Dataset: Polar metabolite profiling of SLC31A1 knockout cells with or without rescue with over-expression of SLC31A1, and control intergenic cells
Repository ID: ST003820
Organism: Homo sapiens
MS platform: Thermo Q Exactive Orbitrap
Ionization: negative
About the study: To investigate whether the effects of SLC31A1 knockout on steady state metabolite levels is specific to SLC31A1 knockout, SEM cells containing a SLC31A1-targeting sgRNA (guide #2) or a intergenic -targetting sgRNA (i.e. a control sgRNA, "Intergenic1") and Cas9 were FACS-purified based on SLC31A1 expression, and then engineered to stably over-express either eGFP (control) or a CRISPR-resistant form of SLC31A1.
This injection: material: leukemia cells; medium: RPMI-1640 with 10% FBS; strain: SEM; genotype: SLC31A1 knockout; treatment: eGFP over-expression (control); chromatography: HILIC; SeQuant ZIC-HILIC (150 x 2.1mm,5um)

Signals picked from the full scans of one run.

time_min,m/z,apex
17.92,310.935,5.1e5
17.93,145.984,3.0e6
17.93,144.975,2.4e6
17.93,402.872,2.0e6
17.93,246.942,1.9e6
17.93,368.884,1.5e6
17.93,442.865,1.4e6
17.93,134.973,1.2e6
17.93,156.955,8.1e5
17.93,286.891,7.7e5
17.93,171.960,7.0e5
17.93,802.739,6.7e5
17.93,334.880,6.2e5
17.93,246.898,5.7e5
17.93,772.245,5.4e5
17.93,983.670,5.4e5
17.93,82.975,4.8e5
17.93,520.846,4.5e5
17.93,306.922,3.9e5
17.93,481.857,3.8e5
17.93,268.913,3.7e5
17.93,873.377,3.4e5
17.93,334.869,3.3e5
17.93,434.856,3.2e5
17.93,389.878,2.9e5
17.96,230.936,2.3e6
17.96,270.928,1.1e6
17.96,162.967,9.5e5
17.96,204.970,7.8e5
17.96,719.765,6.7e5
17.96,228.917,5.3e5
17.96,334.917,4.9e5
17.96,932.694,4.4e5
17.96,739.760,4.3e5
17.96,101.989,3.8e5
17.96,297.914,3.7e5
17.96,449.861,3.4e5
17.96,482.857,2.7e5
17.96,547.327,2.6e5
17.98,360.893,4.6e5
17.99,232.925,1.2e6
17.99,189.943,9.8e5
17.99,188.956,9.8e5
17.99,96.977,5.8e5
17.99,478.858,2.7e5
17.99,440.893,2.6e5
18.01,260.952,4.9e5
18.01,726.749,3.5e5
18.04,156.955,6.6e5
18.04,673.766,5.7e5
18.04,237.932,5.1e5
18.04,228.916,4.0e5
18.06,946.663,6.4e5
18.06,693.762,6.1e5
18.06,746.745,5.1e5
18.06,150.962,3.2e5
18.06,799.726,3.1e5
18.06,376.371,2.8e5
18.06,187.960,2.7e5
18.08,408.855,2.2e6
18.08,620.784,6.2e5
18.08,456.940,4.2e5
18.08,567.802,3.7e5
18.09,355.873,2.3e6
18.09,375.869,2.0e6
18.09,840.700,1.2e6
18.09,734.736,9.2e5
18.09,668.764,6.5e5
18.09,640.780,6.3e5
18.09,779.729,4.2e5
18.09,774.728,3.4e5
18.09,708.756,3.1e5
18.09,409.357,3.1e5
18.11,628.771,2.4e6
18.11,342.883,8.3e5
18.11,461.838,3.4e5
18.12,522.807,3.4e6
18.12,562.799,2.8e6
18.12,95.986,2.0e6
18.12,496.827,4.8e5
18.12,856.674,4.2e5
18.12,648.767,3.5e5
18.14,363.860,7.8e5
18.14,383.856,4.2e5
18.14,684.738,4.0e5
18.14,644.745,1.1e6
18.14,750.709,4.1e5
18.16,538.781,2.3e6
18.16,578.773,1.3e6
18.16,424.830,5.5e5
18.17,284.898,3.4e6
18.17,432.921,1.3e6
18.17,660.720,6.8e5
18.17,257.982,6.1e5
18.17,219.969,5.4e5
18.17,328.888,5.3e5
18.17,226.018,5.0e5
18.17,235.942,3.6e5
18.17,359.941,3.5e5
18.17,82.975,3.1e5
18.17,872.648,3.1e5
18.17,766.682,2.7e5
18.20,554.755,1.6e6
18.20,594.747,9.2e5
18.20,222.924,9.1e5
18.20,676.693,6.2e5
18.20,288.896,4.2e5
18.20,371.847,4.2e5
18.20,782.657,2.7e5
18.20,532.773,2.7e5
18.22,488.783,2.6e6
18.22,300.872,7.3e5
18.22,610.721,5.8e5
18.22,200.942,2.8e6
18.22,156.952,2.3e6
18.22,504.757,1.7e6
18.22,570.729,1.3e6
18.22,161.957,7.4e5
18.22,344.862,4.3e5
18.22,692.667,3.8e5
18.22,548.747,3.3e5
18.24,304.870,6.5e5
18.25,464.764,3.2e6
18.25,118.958,1.5e6
18.25,626.695,4.2e5
18.25,238.897,3.7e5
18.25,564.721,3.6e5
18.25,708.641,3.2e5
18.27,586.703,9.1e5
18.27,360.836,3.0e5
18.28,194.908,3.6e6
18.28,520.731,1.3e6
18.28,602.677,8.2e5
18.28,588.701,3.5e5
18.28,642.669,2.8e5
18.30,480.738,2.3e6
18.30,536.705,7.5e5
18.30,320.844,1.3e6
18.30,482.736,9.7e5
18.30,316.846,2.7e5
18.32,420.800,3.3e5
18.33,414.766,3.0e6
18.33,128.035,2.3e6
18.33,119.002,7.5e5
18.33,552.679,4.3e5
18.33,580.695,3.8e5
18.33,596.669,3.3e5
18.33,442.783,3.0e5
18.35,618.651,5.4e5
18.36,496.712,1.6e6
18.36,216.916,1.5e6
18.36,141.974,1.0e6
18.36,97.984,1.0e6
18.36,430.740,9.3e5
18.36,156.913,7.8e5
18.36,210.882,6.8e5
18.36,177.931,6.0e5
18.36,436.774,5.5e5
18.36,196.906,4.8e5
18.36,172.926,4.8e5
18.36,432.738,4.1e5
18.36,222.891,3.9e5
18.36,240.858,3.9e5
18.36,634.625,3.0e5
18.36,376.810,2.8e5
18.36,260.906,2.7e5
18.38,336.818,2.2e6
18.39,374.774,2.9e6
18.39,122.968,2.2e6
18.39,512.686,5.6e5
18.39,458.757,5.0e5
18.39,254.872,4.0e5
18.39,298.862,3.4e5
18.39,474.730,3.1e5
18.39,74.968,2.7e5
18.41,72.970,3.4e6
18.41,366.844,1.5e6
18.41,310.878,1.3e6
18.41,228.932,8.2e5
18.41,432.816,6.5e5
18.41,350.870,6.1e5
18.41,488.783,4.9e5
18.41,570.729,3.9e5
18.41,284.898,2.9e5
18.44,116.929,3.4e5
18.44,514.684,3.2e5
18.47,162.948,5.5e5
18.49,128.035,2.4e6
18.49,117.955,7.8e5
18.49,80.965,6.3e5
18.49,105.019,6.0e5
18.55,116.929,4.7e5
18.66,128.035,2.5e6
18.69,116.929,9.8e5
18.69,105.019,6.3e5
18.69,162.940,3.0e5
18.71,96.977,5.3e5
18.71,146.966,5.2e5
18.77,105.019,6.7e5
18.79,116.929,1.6e6
